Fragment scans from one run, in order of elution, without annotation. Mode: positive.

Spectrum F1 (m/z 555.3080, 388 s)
217.1404 18
274.9024 12
283.1019 13
307.0745 12
323.8818 20
329.9851 13
340.2877 16
367.4427 15
379.2867 21
415.0120 16
415.1987 12
463.3087 12
467.2909 14
473.3402 25
474.3337 13
539.4203 15
553.3748 15
555.3130 100

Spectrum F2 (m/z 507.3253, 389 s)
218.9369 21
232.1307 30
269.0073 21
292.1836 24
295.1663 28
324.8499 36
327.2160 21
353.1244 22
397.2259 28
399.8538 21
429.3120 24
438.9301 29
464.2476 26
480.5085 28
498.4711 23
503.6510 33
505.3354 31
507.3299 100

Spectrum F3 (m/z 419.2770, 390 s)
165.9978 11
166.1107 8
256.1741 21
276.8969 14
313.1624 23
369.8935 18
377.2220 18
387.7571 28
388.8560 22
390.8495 15
391.3103 18
402.1668 14
409.8391 14
409.9439 13
417.2176 8
417.2583 16
417.3437 15
419.2770 100

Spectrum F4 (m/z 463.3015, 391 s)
116.9725 19
147.1162 24
226.0751 19
233.0297 19
283.1720 21
327.1728 23
328.2110 19
332.0828 21
348.2018 23
385.2788 18
415.0158 21
416.2581 25
416.8475 18
419.1846 19
421.1686 17
461.2061 23
461.2894 19
463.3040 100

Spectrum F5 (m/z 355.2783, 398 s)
205.9149 10
212.9177 16
266.0368 21
308.3495 11
309.2314 23
315.8962 12
321.1814 20
337.2270 12
338.3360 16
339.2304 13
353.2705 26
355.2827 100

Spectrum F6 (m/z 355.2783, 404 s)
211.1576 13
228.1431 15
242.2796 23
275.1932 11
313.3002 8
314.2209 15
339.3150 15
353.1697 14
353.2666 29
353.6714 8
353.7501 9
355.2817 100

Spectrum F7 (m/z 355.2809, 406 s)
226.9354 15
260.2736 11
263.2443 12
311.2097 12
317.1895 6
319.1255 11
319.1931 10
332.3008 10
340.3538 17
340.9382 11
343.3067 10
353.1621 9
353.1995 10
353.2369 10
353.2893 14
355.2794 100

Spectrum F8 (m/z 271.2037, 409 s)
93.0703 33
105.0647 21
109.0995 23
111.1139 23
123.0457 21
131.0880 26
159.1048 33
171.1210 29
185.1401 30
197.0618 26
198.1396 27
205.1640 57
213.1644 94
214.1645 41
252.1991 24
253.1947 100
254.2024 48
271.2018 55

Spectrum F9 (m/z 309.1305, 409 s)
135.1154 27
149.1353 13
159.1174 10
165.1599 16
173.1341 26
195.2239 4
247.2457 30
259.0605 9
269.0238 16
274.0908 11
285.1697 18
289.1586 21
290.8781 16
291.1906 15
293.1854 13
294.1873 19
307.1617 16
309.1310 100

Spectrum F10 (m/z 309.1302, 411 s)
175.1364 10
189.1665 7
213.1239 13
227.9593 8
258.8616 16
288.0656 15
292.2618 9
293.2025 17
297.1712 15
305.0744 12
307.2243 15
309.1304 100

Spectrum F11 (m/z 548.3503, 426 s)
89.0599 21
133.0860 11
177.1161 14
257.1473 9
271.1151 10
311.2624 12
331.1654 12
365.1406 9
377.2106 13
413.3260 10
426.2683 10
461.0909 9
537.8683 10
538.0018 13
545.3878 10
545.4187 9
545.8751 10
548.3583 100

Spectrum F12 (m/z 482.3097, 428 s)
87.0425 13
89.0581 27
188.1055 18
195.1209 13
201.1137 13
276.1586 15
278.1046 17
289.1653 13
294.1717 14
331.1892 13
333.1919 12
361.1634 12
373.1758 16
377.2184 13
457.1523 13
465.2139 12
472.3239 14
482.3137 100

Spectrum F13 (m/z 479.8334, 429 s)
89.0588 33
125.1386 40
133.0831 100
161.1409 43
217.0787 41
233.0784 35
255.1362 35
261.0903 40
283.1655 39
285.2827 37
315.1499 42
328.7671 35
329.3249 35
457.2375 37
464.7801 34
471.8331 36
477.7451 37
479.8387 52

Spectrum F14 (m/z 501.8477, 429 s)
89.0607 45
133.0872 90
139.1498 50
177.1144 100
197.2240 43
205.1384 42
233.1788 38
289.1687 47
327.9695 52
329.2078 42
347.1697 45
378.2634 38
388.8758 53
427.3134 47
457.3056 40
493.3271 50
493.3669 72
501.8461 47

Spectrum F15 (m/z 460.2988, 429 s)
89.0589 17
109.0974 16
133.0883 20
177.1134 18
195.1181 17
197.2240 17
226.9294 17
326.7337 19
375.2136 19
396.8293 16
409.7627 22
419.2216 16
430.3280 16
431.2042 19
449.1697 18
457.7827 16
458.3602 18
460.2987 100

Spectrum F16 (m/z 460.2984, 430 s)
89.0588 13
97.0681 13
111.1161 15
139.1546 13
188.1028 12
197.2325 12
221.1409 17
232.1279 16
239.1540 13
247.1550 15
289.1621 14
333.1873 14
351.2006 14
438.2393 17
449.3105 24
457.3542 14
458.3483 16
460.3018 100

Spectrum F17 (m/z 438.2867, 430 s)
85.1100 20
133.0844 30
139.1523 15
177.1159 30
200.8767 17
217.0876 15
283.1656 25
287.0393 16
287.0798 20
313.1733 19
329.1862 14
333.1885 17
359.2624 16
377.2611 13
420.1969 16
421.1936 15
427.3012 17
438.2878 100

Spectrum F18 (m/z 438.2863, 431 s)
86.1086 7
89.0569 10
90.0633 9
107.0891 10
117.0910 9
133.0893 13
193.9183 8
199.1220 8
237.1152 7
265.1606 9
299.0007 7
311.1852 9
341.2288 7
377.2648 7
421.2588 8
428.2896 10
428.8174 7
438.2883 100

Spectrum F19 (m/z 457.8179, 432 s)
126.1399 64
199.0209 44
199.1473 44
201.1561 49
217.1022 49
235.1658 60
238.0453 51
281.2386 44
286.2098 64
296.2693 53
351.2000 49
395.3194 49
397.3929 51
416.1854 47
416.3235 56
421.2425 100
437.2324 71
440.3752 53

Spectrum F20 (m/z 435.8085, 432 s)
89.0565 88
133.0830 100
177.1120 94
187.9826 73
198.0135 62
220.0376 73
254.9613 56
281.1250 56
311.1866 65
354.8370 59
375.2060 59
407.2753 94
409.1825 56
413.2734 56
421.2915 82
427.2846 65

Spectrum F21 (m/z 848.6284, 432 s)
87.0481 37
89.0475 40
111.1182 30
113.1278 39
141.1514 35
177.1128 63
222.1459 34
299.2004 35
299.9208 33
317.9774 34
359.9458 33
385.2635 39
553.9993 35
561.3121 34
566.2867 31
807.9805 36
831.4402 45
848.6335 100

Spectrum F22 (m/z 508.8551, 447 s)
89.0549 80
141.1657 64
211.2328 84
219.1287 61
242.2858 93
256.0245 61
354.2521 70
359.7759 100
373.2221 66
375.1868 66
391.2004 61
395.2245 66
437.2382 75
448.8196 64
456.3123 68
467.3083 64
488.4385 70
500.3434 80

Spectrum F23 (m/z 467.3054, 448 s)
85.1001 17
89.0601 21
125.1311 18
165.0911 15
188.1003 18
254.1387 15
273.8242 15
282.2250 21
351.7082 15
359.2590 23
413.3064 16
416.7793 17
421.2407 15
446.2586 20
456.3081 19
456.8210 22
463.1422 18
467.3093 100

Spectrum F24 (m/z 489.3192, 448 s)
89.0589 14
91.0755 10
175.0920 12
236.2025 9
237.1431 12
264.2570 12
299.2958 10
377.2134 14
383.3354 10
438.2345 10
456.8294 10
478.3274 17
478.8390 10
479.2792 13
486.8558 11
487.3121 13
487.3701 11
489.3238 100

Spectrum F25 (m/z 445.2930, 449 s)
87.0425 10
89.0582 12
97.1034 12
133.0884 11
144.0814 12
161.0727 11
174.0866 7
197.1374 8
299.3004 13
300.3176 10
311.1712 11
329.1943 9
333.1785 8
334.2241 10
421.2507 10
443.0037 7
443.2804 9
445.2978 100

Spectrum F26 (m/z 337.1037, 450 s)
98.9747 21
200.8497 25
215.0560 14
238.8264 17
252.1264 25
315.3480 15
319.1896 11
321.2351 15
335.1846 34
335.2406 19
335.2661 18
337.1028 100

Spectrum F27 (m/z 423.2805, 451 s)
89.0661 25
113.1321 22
117.0933 16
138.9832 13
161.1335 14
188.1029 22
195.1149 23
213.1039 19
231.1884 13
241.8181 23
285.1061 16
307.6740 27
341.2880 23
377.2149 14
397.7467 14
405.3231 22
405.3558 16
423.2821 100

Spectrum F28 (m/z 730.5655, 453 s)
89.0611 7
97.1034 8
117.0910 7
126.1377 7
133.0861 9
169.2025 5
177.1136 12
178.1158 8
184.0741 5
239.1250 6
266.1734 8
317.9810 9
421.1444 5
459.2882 9
684.2393 6
713.5406 11
714.4673 6
730.5659 100

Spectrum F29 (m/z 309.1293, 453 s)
135.0831 28
157.0117 15
162.9027 11
165.1779 20
173.1341 18
181.1301 20
218.8634 16
251.2323 22
268.8475 14
292.1055 13
309.1334 100

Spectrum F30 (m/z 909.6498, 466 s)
206.1405 3
226.9501 5
331.2158 6
371.2389 5
379.1660 4
385.2473 3
426.6832 5
571.0634 4
590.9211 4
630.0440 4
675.4785 3
691.3674 3
834.6291 4
861.0764 4
881.4382 4
903.9171 3
906.6254 4
909.6472 100

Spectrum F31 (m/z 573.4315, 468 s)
115.9539 25
177.1268 10
184.9532 28
229.1428 20
340.2914 10
351.9731 12
415.8808 18
433.9339 13
453.3495 19
502.6821 17
536.9949 10
538.0014 17
568.7870 15
570.1652 14
573.4330 100

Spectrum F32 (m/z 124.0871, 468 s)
123.9664 23
124.0418 19
124.0863 100
124.1039 28

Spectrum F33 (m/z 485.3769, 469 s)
89.0570 15
190.9954 18
213.0486 18
270.9907 13
279.0288 12
309.9290 14
314.8921 14
351.2860 12
405.3526 9
433.3493 19
441.8100 7
449.8793 22
465.1626 14
465.3173 11
467.3256 29
483.2414 12
483.3902 17
485.3818 100

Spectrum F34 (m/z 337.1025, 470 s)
198.1593 79
205.2040 59
266.8821 21
277.8457 79
319.2608 59
335.2188 100

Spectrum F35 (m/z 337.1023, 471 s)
80.9458 13
162.9079 11
169.1301 10
235.2056 9
254.8279 11
254.9010 10
278.1513 14
296.2694 9
317.9314 12
335.1860 14
335.3355 8
337.1068 100

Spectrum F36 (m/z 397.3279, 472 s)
83.0502 22
155.1062 20
196.0736 20
252.1360 23
275.2824 15
311.1326 18
362.7587 20
362.8232 13
382.4060 14
395.1910 15
395.2857 14
395.3235 20
397.3278 100

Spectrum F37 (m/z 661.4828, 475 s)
117.0887 9
136.0637 8
159.1398 10
222.9031 7
231.0092 11
233.1815 8
268.0477 8
338.1122 9
351.2928 6
371.1621 7
393.1796 8
485.4011 9
540.9470 6
541.3871 8
542.3984 10
621.1478 7
645.4430 10
661.4815 100

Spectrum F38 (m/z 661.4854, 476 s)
97.0544 28
113.1299 24
161.0929 16
268.9748 18
346.7914 12
346.9731 12
348.1798 17
413.3787 19
446.2538 15
487.2727 27
506.3275 18
522.7065 19
541.4110 16
577.6313 25
601.6885 15
620.5979 14
656.9391 19
661.4848 100

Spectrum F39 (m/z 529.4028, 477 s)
80.9434 26
184.8855 13
295.0881 13
299.2902 25
319.1507 17
324.8074 11
368.6848 20
414.9272 18
424.2564 11
444.7242 20
449.3812 11
463.3348 15
487.9239 16
488.1791 13
500.2564 19
525.1047 17
527.4117 11
529.4031 100

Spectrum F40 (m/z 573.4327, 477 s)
184.8884 11
269.8315 6
293.3460 11
342.7722 6
347.8049 5
494.3720 10
511.8728 12
523.9371 9
529.9898 9
536.9999 8
553.4608 5
570.9789 12
571.1741 5
573.4335 100

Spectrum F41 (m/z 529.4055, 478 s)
133.0883 9
155.1755 9
168.0646 8
179.1201 8
221.9144 7
249.1155 8
295.2657 7
324.8142 9
342.7644 8
384.2399 10
414.7686 8
449.3759 7
460.4923 11
483.0484 8
495.3368 11
509.4421 11
513.2429 8
529.4056 100

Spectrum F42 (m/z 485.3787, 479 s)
115.1083 13
117.0932 11
173.1444 10
175.1346 9
231.1639 10
231.1942 8
232.2006 10
272.7011 14
301.1360 7
307.2560 8
309.2279 8
320.8104 10
371.2393 12
372.2568 10
406.3192 8
483.0002 9
483.0834 8
485.3824 100

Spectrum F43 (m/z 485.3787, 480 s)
99.0419 7
101.0998 10
115.1147 9
117.0891 8
118.0973 6
159.1398 7
173.1556 6
174.1416 5
174.1600 7
175.1503 8
231.1910 7
253.1390 7
389.2840 7
427.3047 6
428.3057 7
430.2863 12
483.3700 7
485.3828 100

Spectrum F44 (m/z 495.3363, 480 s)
117.0866 11
173.1507 14
202.8967 11
231.2091 10
267.2658 7
301.7166 9
302.2149 16
312.2220 12
331.1978 10
417.1646 9
427.2841 7
434.7136 11
445.8285 9
472.1893 9
486.3363 7
487.3381 12
489.3052 9
495.3393 100

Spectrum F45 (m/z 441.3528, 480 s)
77.9776 9
169.1194 9
184.1792 9
263.1051 11
286.8331 8
364.8093 6
438.7839 5
439.3973 4
441.3534 100

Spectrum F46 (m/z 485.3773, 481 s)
81.0300 9
81.0712 12
99.0797 15
115.1108 36
116.1125 9
173.1529 13
184.8881 11
216.9466 10
231.1911 9
233.1756 11
234.1744 10
289.2407 10
311.1745 10
311.2201 9
406.3712 9
423.7310 11
483.3065 9
485.3802 100

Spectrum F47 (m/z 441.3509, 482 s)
95.0848 7
141.0875 14
173.1523 4
241.2142 11
256.0403 8
300.1483 8
302.8351 7
338.0356 2
361.3260 4
379.3136 6
405.3201 6
421.7655 8
423.3908 8
441.3520 100

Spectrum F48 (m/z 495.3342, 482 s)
115.1168 100
117.0910 74
269.1674 65
313.2012 49
315.0613 42
327.8035 47
335.1237 65
342.9856 40
381.2670 67
426.1448 37
430.9807 58
441.1986 53
459.3903 42
471.1429 47
477.4141 51
488.3368 30
489.2967 67

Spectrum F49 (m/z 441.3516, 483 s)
162.9077 24
187.1261 13
228.1158 18
259.2464 12
271.8040 12
273.2209 15
296.8487 11
299.2037 14
314.0970 10
339.3073 11
348.7260 13
363.2136 11
366.3058 8
387.8160 10
437.5002 6
441.3554 100

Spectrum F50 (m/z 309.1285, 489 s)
97.1092 19
123.1141 24
127.1101 19
161.0347 29
162.8898 14
184.8908 28
189.0899 17
193.1369 20
202.8655 12
250.8440 21
255.1233 22
263.1148 7
273.8796 13
280.8878 24
309.1306 100

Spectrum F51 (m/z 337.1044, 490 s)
162.9026 10
181.1647 16
236.2602 16
265.1053 12
335.1418 12
335.2075 16
337.1013 100

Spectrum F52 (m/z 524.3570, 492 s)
115.1091 11
115.1489 6
173.1561 13
174.1545 6
206.1378 8
231.1972 10
246.8356 6
249.1878 6
290.2432 6
297.2572 7
330.7379 7
362.7812 6
429.2998 6
448.3006 7
487.1626 8
514.3660 8
522.5999 18
524.3618 100

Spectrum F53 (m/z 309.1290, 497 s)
97.0642 17
202.8573 17
209.1943 22
218.8694 14
260.8748 18
272.8690 17
293.2060 7
307.1618 18
309.1324 100

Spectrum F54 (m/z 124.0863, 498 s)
107.0643 11
124.0858 100

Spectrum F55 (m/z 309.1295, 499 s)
226.8661 14
249.9143 13
307.1614 9
307.1998 13
309.1314 100

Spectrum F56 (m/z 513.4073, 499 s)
240.1358 83
273.1780 91
307.2347 83
334.0016 74
340.8680 100
345.1685 78
448.7177 83
463.7412 70
508.4937 61

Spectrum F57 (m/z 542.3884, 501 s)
81.0310 27
102.1015 31
115.0784 34
115.1117 85
117.0891 38
126.9800 22
137.1112 28
159.1389 22
173.1523 100
174.1566 24
175.1329 62
175.1543 27
231.1941 47
233.1756 24
249.2066 22
292.2158 22
347.2814 45
485.3485 55

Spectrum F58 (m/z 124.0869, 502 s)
123.0931 30
124.0195 15
124.0878 100

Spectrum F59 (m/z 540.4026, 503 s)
81.0311 38
115.1120 59
117.0910 60
173.1537 100
174.1558 17
175.1318 26
175.1574 17
186.1221 22
193.1492 19
214.1543 35
231.1982 26
232.1986 17
233.1756 35
243.1766 22
249.2042 27
369.3879 16
372.0029 16
505.3281 18

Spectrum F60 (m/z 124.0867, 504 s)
106.0734 24
124.0872 100

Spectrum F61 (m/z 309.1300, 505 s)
151.1067 28
155.0786 28
163.1492 21
242.8406 15
266.0789 14
293.0999 14
309.1300 100

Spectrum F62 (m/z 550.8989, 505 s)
81.0335 63
115.1382 44
115.9624 46
173.1419 46
173.1838 50
175.1392 48
182.1929 48
199.1248 44
231.2124 44
253.1772 50
327.0289 50
337.1027 46
425.3191 50
445.2657 52
456.1947 63
529.4988 56
542.3937 100
549.3404 48

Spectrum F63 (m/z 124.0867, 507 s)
123.0945 21
124.0862 100
124.1307 17
124.1462 4

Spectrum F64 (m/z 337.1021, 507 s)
86.0977 16
124.0842 15
139.0726 11
167.1420 10
220.8689 15
223.0585 10
250.1796 19
279.2256 14
291.1471 20
291.8951 16
304.3001 8
317.8183 13
335.1829 15
335.2194 21
337.1048 100

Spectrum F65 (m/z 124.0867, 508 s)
84.0552 18
124.0871 100

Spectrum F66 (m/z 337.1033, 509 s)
81.0694 19
151.0726 16
167.9175 12
247.0892 18
273.1520 11
278.1446 16
293.2776 15
320.2258 9
322.3247 13
337.1054 100

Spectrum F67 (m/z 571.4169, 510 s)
81.0317 26
87.0455 15
101.0969 14
115.0803 16
115.1132 70
116.1190 15
117.0918 20
135.0996 15
159.1379 14
173.1542 100
175.1357 21
214.1690 13
231.1975 23
233.1769 43
243.1737 47
249.2066 13
359.7643 16
487.3461 19

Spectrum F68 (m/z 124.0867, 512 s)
123.0922 21
123.9642 16
124.0383 15
124.0858 100

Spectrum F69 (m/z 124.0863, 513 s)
77.0835 11
124.0881 100

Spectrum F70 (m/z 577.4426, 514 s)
82.0334 30
115.0758 22
115.1119 100
116.0783 25
116.1148 22
117.0921 43
173.1556 82
174.1561 22
214.1447 28
231.1975 37
243.1763 51
269.7235 26
272.7080 23
301.2203 32
308.2449 32
372.2397 36
447.2917 24
568.9392 22

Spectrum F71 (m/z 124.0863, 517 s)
123.0863 17
123.0901 27
123.8955 8
123.9642 12
124.0462 14
124.0881 100
124.1172 11

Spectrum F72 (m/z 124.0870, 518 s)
123.0919 12
123.8976 12
124.0329 9
124.0869 100

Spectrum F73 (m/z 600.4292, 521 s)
101.0945 53
115.1104 46
117.0906 64
173.1547 100
174.1515 16
175.1319 36
231.1943 33
233.1743 44
249.2043 22
269.1738 18
289.2360 17
291.2200 18
292.2243 23
369.2682 21
371.2383 20
429.2816 21
430.2797 18
543.3918 21

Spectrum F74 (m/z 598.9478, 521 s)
81.0309 41
115.0752 13
115.1130 70
117.0912 67
173.1541 100
174.1571 15
175.1328 46
175.1627 19
231.1946 32
232.1963 16
233.1741 31
249.2064 14
291.2129 14
307.2208 12
307.2465 19
309.2242 19
371.2365 14
485.3518 18

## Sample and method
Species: Homo sapiens
Acquired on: maXis
Time: Week 6
Method: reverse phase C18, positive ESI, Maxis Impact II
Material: skin swab, armpit
Clinical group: healthy
Study: Lululemon clothes study
Tags: clothes, beauty
Repository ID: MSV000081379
